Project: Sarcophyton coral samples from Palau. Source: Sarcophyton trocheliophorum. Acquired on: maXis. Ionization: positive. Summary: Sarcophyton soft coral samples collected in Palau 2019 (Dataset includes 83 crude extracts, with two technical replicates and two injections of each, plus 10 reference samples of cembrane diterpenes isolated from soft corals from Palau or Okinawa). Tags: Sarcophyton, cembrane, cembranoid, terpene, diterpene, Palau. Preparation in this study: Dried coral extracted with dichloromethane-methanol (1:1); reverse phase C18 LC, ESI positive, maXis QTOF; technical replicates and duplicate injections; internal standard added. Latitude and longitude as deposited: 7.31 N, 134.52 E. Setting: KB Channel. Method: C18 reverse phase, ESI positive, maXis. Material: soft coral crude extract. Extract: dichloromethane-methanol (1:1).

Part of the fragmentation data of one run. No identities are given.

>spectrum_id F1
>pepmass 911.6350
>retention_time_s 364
• 104.0760  1
• 121.0750  1
• 228.0463  1
• 455.2936  1
• 548.5361  1
• 851.5663  1
• 911.6342  100

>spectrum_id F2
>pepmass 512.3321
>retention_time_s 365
• 71.0483  11
• 75.0068  25
• 85.0667  16
• 88.0044  48
• 95.0165  4
• 97.0687  5
• 98.9512  100
• 106.0180  40
• 113.1002  5
• 154.9852  80
• 155.1548  4
• 167.9809  5
• 172.9981  51
• 174.0061  4
• 185.9938  16
• 197.2079  4
• 228.1231  4
• 253.2725  5
• 256.1206  10
• 257.1170  4
• 327.3152  48
• 328.3192  12
• 402.2574  7
• 407.2815  10
• 408.2920  4
• 425.2964  41
• 426.3079  8
• 438.2955  4

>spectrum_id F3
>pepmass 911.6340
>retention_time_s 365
• 510.3907  1
• 534.3108  1
• 911.6337  100

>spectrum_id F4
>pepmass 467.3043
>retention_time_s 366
• 79.0195  1
• 105.0379  4
• 109.0703  1
• 214.1070  1
• 228.1195  7
• 229.1210  1
• 244.1164  2
• 252.1282  1
• 256.1171  16
• 257.1209  3
• 262.9125  1
• 266.1364  1
• 268.1569  1
• 282.1754  1
• 285.1743  1
• 338.2574  2
• 405.2116  1
• 420.2844  11
• 421.2877  4
• 422.2892  1
• 434.2558  1
• 438.2926  2
• 439.2996  1
• 448.2801  2
• 464.2930  3
• 464.7979  3
• 465.3099  1
• 467.3040  100

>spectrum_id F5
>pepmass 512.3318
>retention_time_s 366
• 71.0472  6
• 75.0067  16
• 83.0505  5
• 85.0659  29
• 88.0044  47
• 97.0696  5
• 98.9515  100
• 99.0829  6
• 106.0179  26
• 127.1199  4
• 147.0875  4
• 154.9852  49
• 155.1495  3
• 172.9983  37
• 183.1887  4
• 185.9931  9
• 256.1173  9
• 284.1915  4
• 292.2889  5
• 306.3004  4
• 327.3134  23
• 328.3203  6
• 338.2939  8
• 402.2574  11
• 407.2867  4
• 425.2951  19
• 478.3266  4
• 510.3164  4

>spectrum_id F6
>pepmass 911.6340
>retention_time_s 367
• 911.6348  100

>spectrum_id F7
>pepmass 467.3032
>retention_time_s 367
• 203.0890  1
• 238.1828  1
• 252.1328  1
• 256.1149  1
• 262.9059  1
• 281.1504  1
• 283.1868  1
• 284.1890  1
• 291.2041  1
• 292.2871  1
• 322.2976  2
• 323.3042  1
• 338.2585  4
• 339.2614  1
• 340.3082  1
• 389.2418  1
• 420.2872  1
• 421.2913  1
• 464.2919  1
• 464.7907  1
• 465.2859  1
• 467.3040  100

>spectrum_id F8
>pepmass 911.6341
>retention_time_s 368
• 510.3855  1
• 911.6340  100

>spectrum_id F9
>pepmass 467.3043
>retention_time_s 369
• 105.0382  1
• 117.0598  1
• 123.0878  1
• 140.0778  1
• 159.0931  1
• 168.0459  1
• 169.1190  1
• 178.1365  1
• 205.0133  1
• 222.1310  1
• 223.1324  1
• 252.1310  1
• 256.1187  1
• 284.1901  1
• 313.1357  1
• 322.2972  2
• 340.3102  1
• 420.2841  1
• 421.2079  1
• 447.3083  1
• 464.2966  3
• 464.4004  1
• 464.7997  2
• 465.2366  1
• 465.2959  2
• 467.3038  100

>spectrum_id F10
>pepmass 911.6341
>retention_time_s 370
• 104.0748  1
• 184.0538  1
• 510.3937  1
• 852.5636  1
• 911.6345  100

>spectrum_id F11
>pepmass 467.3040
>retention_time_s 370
• 64.9397  1
• 93.0334  1
• 105.0380  2
• 121.0701  2
• 135.0908  1
• 140.0781  2
• 149.1084  1
• 159.0907  1
• 194.9145  1
• 199.1274  1
• 203.0869  1
• 222.1291  3
• 252.1320  1
• 256.1160  1
• 262.9075  2
• 294.3036  3
• 312.3159  1
• 320.2526  1
• 323.3078  1
• 341.1959  1
• 371.2421  1
• 420.2786  1
• 421.2026  1
• 422.2103  1
• 447.2928  1
• 464.2984  2
• 465.2902  1
• 467.3037  100

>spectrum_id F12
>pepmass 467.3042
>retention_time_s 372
• 95.0535  2
• 105.0378  8
• 107.0555  3
• 109.0711  3
• 133.0731  3
• 161.0718  3
• 171.0959  2
• 197.1128  2
• 200.0593  2
• 205.1001  2
• 224.1190  2
• 237.1178  2
• 241.0582  2
• 251.1582  3
• 262.9055  4
• 294.3034  13
• 295.3066  3
• 312.3156  4
• 359.1769  2
• 387.1746  2
• 399.1771  3
• 405.2271  7
• 411.2152  3
• 421.2082  4
• 423.2534  3
• 425.2896  2
• 464.2874  3
• 467.3040  100

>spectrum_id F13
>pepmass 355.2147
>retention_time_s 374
• 95.0551  3
• 97.9582  3
• 105.0372  6
• 119.0547  2
• 121.0344  5
• 135.0904  5
• 137.0652  3
• 145.0740  6
• 147.0897  6
• 149.0688  3
• 156.0710  4
• 157.0767  3
• 159.0907  3
• 171.0915  3
• 173.1071  2
• 185.0731  3
• 187.0927  3
• 200.0947  3
• 208.1081  3
• 247.0775  3
• 255.0910  3
• 263.1670  3
• 271.1943  3
• 353.1906  5
• 353.3447  3
• 355.2143  100

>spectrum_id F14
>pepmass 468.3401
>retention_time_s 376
• 84.0451  3
• 98.9519  7
• 141.9986  2
• 154.9852  9
• 294.3021  100
• 295.3060  23
• 296.3096  3
• 312.3139  26
• 313.3187  5
• 392.2848  7
• 448.3124  4
• 466.3234  9

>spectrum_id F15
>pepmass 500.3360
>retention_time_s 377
• 105.0368  1
• 124.0055  1
• 124.0544  1
• 146.9825  3
• 152.0417  2
• 180.0785  1
• 194.0957  2
• 195.0964  1
• 232.1509  1
• 236.1470  2
• 264.1759  1
• 336.3181  3
• 346.2989  1
• 360.3098  1
• 361.1573  1
• 361.3155  2
• 373.3060  1
• 376.3102  42
• 377.3139  6
• 378.3174  2
• 396.1224  1
• 425.2865  16
• 426.2924  8
• 427.2988  3
• 479.2311  1
• 497.3300  2
• 498.3077  1
• 500.3347  100

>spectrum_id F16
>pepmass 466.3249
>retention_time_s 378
• 98.9513  2
• 154.9845  6
• 294.3027  100
• 295.3061  22
• 296.3098  2
• 312.3141  26
• 313.3190  6
• 392.2851  5
• 448.3133  7
• 464.2311  3
• 466.3235  8

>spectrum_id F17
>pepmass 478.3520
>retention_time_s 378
• 168.0455  8
• 336.3149  29
• 337.3195  9
• 354.3269  100
• 355.3309  29
• 356.3346  3

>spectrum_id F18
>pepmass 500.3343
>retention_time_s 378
• 95.0547  2
• 135.0873  2
• 146.9822  5
• 147.0901  2
• 152.0424  5
• 164.0761  2
• 222.1351  2
• 236.9731  2
• 243.1252  2
• 287.1372  2
• 317.9688  1
• 360.3166  3
• 362.3010  3
• 376.3109  41
• 377.3112  8
• 378.3168  3
• 425.2917  17
• 426.2927  11
• 427.2954  4
• 441.2657  2
• 497.3446  6
• 500.3349  100

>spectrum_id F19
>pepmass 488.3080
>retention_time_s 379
• 79.0203  9
• 107.0572  11
• 119.0540  12
• 131.0593  12
• 133.0758  16
• 159.0596  10
• 159.0948  8
• 161.1080  16
• 172.9921  9
• 176.0817  35
• 176.9697  43
• 177.0693  26
• 185.0489  9
• 194.0932  9
• 204.0825  21
• 212.0626  10
• 215.1199  11
• 230.0769  45
• 296.1296  21
• 298.1249  16
• 335.1477  9
• 408.2187  26
• 410.2172  12
• 411.2138  10
• 427.2509  10
• 445.2623  100
• 446.2749  11
• 447.2766  39

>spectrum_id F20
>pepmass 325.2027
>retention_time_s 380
• 93.0355  6
• 95.0522  6
• 105.0374  13
• 119.0560  7
• 124.9727  5
• 135.0891  6
• 211.0134  5
• 282.3017  6
• 323.1879  6
• 325.2013  100

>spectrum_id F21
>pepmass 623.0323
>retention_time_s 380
• 289.9295  4
• 291.9237  4
• 325.2023  41
• 326.2059  4
• 331.9427  6
• 351.9497  6
• 393.9629  14
• 413.9681  11
• 415.9653  8
• 455.9822  13
• 457.9793  5
• 475.9888  18
• 477.9857  28
• 540.0034  85
• 541.0037  8
• 558.0145  25
• 623.0323  100

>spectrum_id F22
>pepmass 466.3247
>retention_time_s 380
• 81.0324  2
• 84.0442  5
• 98.9525  3
• 105.0396  4
• 121.0724  2
• 142.0001  3
• 154.9854  9
• 172.9969  2
• 181.0696  3
• 194.9177  2
• 201.1443  2
• 294.3020  100
• 295.3049  23
• 312.3161  16
• 313.3188  5
• 315.1553  2
• 333.1582  2
• 392.2801  6
• 448.3140  6
• 453.2252  2
• 463.2346  12
• 464.2304  23
• 466.3194  10

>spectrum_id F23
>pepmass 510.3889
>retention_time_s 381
• 86.0617  12
• 104.0749  100
• 105.0784  6
• 124.9707  22
• 166.0391  4
• 184.0511  80
• 185.0547  5
• 510.3881  61

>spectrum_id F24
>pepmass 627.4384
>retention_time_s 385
• 323.1873  2
• 325.2020  100
• 326.2065  23
• 327.2130  4
• 343.2130  3
• 624.0368  10

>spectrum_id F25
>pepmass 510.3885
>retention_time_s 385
• 86.0613  10
• 104.0749  100
• 105.0777  5
• 124.9710  23
• 166.0376  6
• 180.9991  2
• 184.0512  79
• 185.0545  6
• 508.3676  2
• 510.3883  59

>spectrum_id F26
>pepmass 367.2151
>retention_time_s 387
• 81.0319  4
• 95.0144  6
• 95.0523  4
• 105.0381  6
• 107.0537  6
• 109.0339  5
• 119.0518  7
• 121.0714  6
• 145.0738  7
• 147.0874  7
• 149.0690  5
• 157.0760  6
• 159.0930  6
• 161.0714  6
• 161.1112  4
• 163.0872  8
• 173.0705  4
• 185.1115  7
• 187.1282  4
• 197.1104  5
• 229.1407  4
• 307.1882  10
• 323.1881  21
• 324.1901  64
• 325.1974  36
• 326.2078  9
• 342.1986  12
• 367.2140  100

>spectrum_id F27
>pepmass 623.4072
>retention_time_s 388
• 323.1866  100
• 324.1906  22
• 325.2018  17
• 326.2047  3
• 341.1982  20
• 342.2018  5
• 393.9623  2
• 475.9899  3
• 477.9853  4
• 540.0041  13
• 558.0158  4

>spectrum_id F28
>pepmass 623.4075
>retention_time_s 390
• 289.9305  7
• 322.2597  6
• 323.1861  22
• 324.1874  6
• 325.2025  18
• 331.9432  12
• 351.9504  8
• 353.9435  7
• 393.9627  19
• 413.9699  13
• 415.9653  15
• 455.9820  21
• 457.9784  8
• 475.9897  24
• 477.9858  45
• 540.0035  100
• 541.0052  12
• 558.0157  33

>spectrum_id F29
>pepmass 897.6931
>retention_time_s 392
• 75.0071  4
• 85.0659  2
• 93.0209  20
• 133.0213  3
• 299.2812  4
• 317.2931  100
• 318.2963  22
• 319.2992  2
• 395.3076  5

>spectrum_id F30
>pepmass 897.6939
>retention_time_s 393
• 75.0075  5
• 93.0206  27
• 99.0829  3
• 113.1027  3
• 127.1183  2
• 133.0226  3
• 141.1388  2
• 299.2844  5
• 317.2939  100
• 318.2955  21
• 319.2975  2
• 395.3058  6
• 471.3269  7
